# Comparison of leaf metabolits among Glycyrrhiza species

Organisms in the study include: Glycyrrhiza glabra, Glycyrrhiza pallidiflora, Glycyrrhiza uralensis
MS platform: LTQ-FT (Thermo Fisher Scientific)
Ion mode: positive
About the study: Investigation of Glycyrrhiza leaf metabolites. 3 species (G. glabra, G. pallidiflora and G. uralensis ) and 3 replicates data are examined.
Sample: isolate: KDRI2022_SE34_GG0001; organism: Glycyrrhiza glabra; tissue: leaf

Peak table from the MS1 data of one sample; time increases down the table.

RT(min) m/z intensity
30.54 817.225 1.2e5
30.54 817.197 1.2e5
30.54 408.609 3.2e4
30.54 839.176 2.9e4
30.58 629.208 9.6e4
30.58 538.286 6.7e4
30.58 499.215 4.3e4
30.58 651.190 3.2e4
30.58 543.222 2.7e4
30.58 665.282 2.6e4
30.62 433.113 1.0e5
30.62 503.191 7.0e4
30.62 538.229 6.5e4
30.62 543.184 5.0e4
30.62 545.200 3.6e4
30.62 540.244 3.4e4
30.66 663.154 9.4e4
30.66 641.144 6.3e4
30.66 271.188 2.7e4
30.69 380.032 5.5e4
30.69 492.244 3.8e4
30.69 769.183 3.2e4
30.72 552.302 4.6e4
30.72 487.209 4.4e4
30.76 451.123 9.1e4
30.76 487.199 6.0e4
30.76 465.233 5.8e4
30.76 557.257 5.6e4
30.76 447.223 5.0e4
30.76 482.244 4.0e4
30.76 482.254 3.1e4
30.76 447.129 2.7e4
30.82 451.124 1.2e5
30.85 665.172 1.1e5
30.88 542.224 5.1e4
30.88 579.171 4.4e4
30.88 547.179 3.4e4
30.90 656.292 2.8e4
30.96 566.238 1.2e5
30.96 635.161 1.1e5
30.96 675.154 8.4e4
30.96 653.172 8.2e4
30.96 512.177 8.1e4
30.96 670.198 5.8e4
30.96 517.132 3.9e4
30.96 379.039 2.9e4
30.98 757.181 4.1e4
30.98 495.150 4.0e4
31.01 774.232 1.1e5
31.01 774.206 9.1e4
31.01 779.186 7.3e4
31.01 779.161 6.2e4
31.01 308.001 5.7e4
31.01 757.205 3.1e4
31.01 387.123 3.0e4
31.01 509.166 2.8e4
31.01 387.112 2.6e4
31.03 795.167 3.2e4
31.03 388.233 3.0e4
31.06 421.149 5.8e4
31.06 380.032 5.7e4
31.12 583.180 7.8e4
31.12 433.109 3.6e4
31.12 605.160 3.2e4
31.12 291.601 2.9e4
31.15 433.100 4.3e4
31.15 455.095 3.4e4
31.18 377.119 3.0e4
31.21 810.918 1.1e5
31.21 571.143 7.4e4
31.21 549.140 4.4e4
31.21 492.244 3.9e4
31.21 432.185 2.7e4
31.24 380.032 5.8e4
31.27 235.180 1.2e5
31.27 372.166 8.0e4
31.29 810.416 1.2e5
31.29 432.187 1.1e5
31.29 377.121 1.0e5
31.29 308.001 5.1e4
31.29 609.256 4.7e4
31.29 377.042 3.9e4
31.29 379.039 3.1e4
31.29 366.212 3.1e4
31.29 371.168 2.8e4
31.32 437.142 8.4e4
31.35 566.238 3.3e4
31.37 581.150 3.8e4
31.37 693.203 2.9e4
31.43 514.286 4.3e4
31.45 843.257 6.9e4
31.45 577.190 4.3e4
31.47 519.242 1.2e5
31.47 572.234 4.9e4
31.50 811.420 4.6e4
31.50 309.999 3.3e4
31.52 308.001 5.4e4
31.52 538.286 3.8e4
31.52 810.400 3.6e4
31.52 810.373 2.8e4
31.55 543.242 4.8e4
31.55 503.249 3.5e4
31.58 747.248 5.9e4
31.58 545.202 3.9e4
31.60 742.293 6.9e4
31.63 619.200 2.7e4
31.66 415.136 2.6e4
31.69 411.184 2.9e4
31.74 415.137 9.3e4
31.74 513.134 4.4e4
31.74 412.128 3.6e4
31.74 608.202 3.6e4
31.74 231.102 3.0e4
31.74 1010.300 2.5e4
31.77 802.330 9.7e4
31.77 297.576 7.8e4
31.77 807.285 7.3e4
31.77 410.177 3.6e4
31.77 802.287 2.8e4
31.80 596.159 1.2e5
31.80 287.055 7.1e4
31.80 595.188 5.7e4
31.80 410.170 5.5e4
31.80 709.208 5.5e4
31.80 393.144 5.2e4
31.80 298.085 4.9e4
31.80 393.151 3.3e4
31.80 802.314 3.1e4
31.80 354.175 2.7e4
31.82 297.577 1.1e5
31.82 449.108 1.0e5
31.82 617.123 9.8e4
31.82 1189.325 9.5e4
31.82 297.583 9.1e4
31.82 617.138 8.2e4
31.82 1206.351 7.0e4
31.82 380.032 5.9e4
31.82 297.581 5.3e4
31.82 298.084 5.3e4
31.82 555.208 5.0e4
31.82 614.140 4.8e4
31.82 297.586 4.0e4
31.82 297.573 3.7e4
31.82 379.039 3.0e4
31.82 271.188 2.7e4
31.82 410.187 2.6e4
31.85 235.181 1.3e5
31.85 1081.245 9.0e4
31.85 487.085 8.7e4
31.85 1004.341 6.0e4
31.85 1009.297 5.2e4
31.85 746.324 5.1e4
31.85 465.110 4.8e4
31.85 377.042 3.7e4
31.85 465.097 3.6e4
31.85 308.574 3.5e4
31.85 1059.262 3.3e4
31.88 751.280 3.9e4
31.88 953.291 2.8e4
31.90 419.133 2.9e4
31.90 779.186 2.7e4
31.93 779.202 1.3e5
31.93 359.132 1.1e5
31.93 354.176 1.1e5
31.93 757.220 1.0e5
31.93 235.181 9.9e4
31.93 721.235 5.3e4
31.93 449.179 4.4e4
31.93 774.231 4.0e4
31.93 695.275 4.0e4
31.93 774.206 3.4e4
31.93 690.319 2.8e4
31.97 603.169 1.0e5
31.97 419.134 8.0e4
31.97 756.271 4.1e4
31.97 772.304 3.9e4
31.97 755.277 3.5e4
31.97 487.215 3.4e4
31.97 667.281 3.4e4
31.97 761.227 3.4e4
32.01 452.286 3.7e4
32.01 1125.686 3.1e4
32.01 457.227 3.0e4
32.01 457.236 2.8e4
32.01 1118.724 2.6e4
32.04 1123.679 1.1e5
32.04 715.279 7.9e4
32.04 380.032 5.9e4
32.04 309.998 4.6e4
32.04 377.042 4.3e4
32.04 710.324 3.8e4
32.04 913.298 3.0e4
32.08 730.329 9.7e4
32.08 379.127 8.2e4
32.08 374.172 5.7e4
32.08 379.133 5.6e4
32.08 713.269 4.5e4
32.08 735.248 4.4e4
32.08 713.289 4.2e4
32.08 376.128 3.5e4
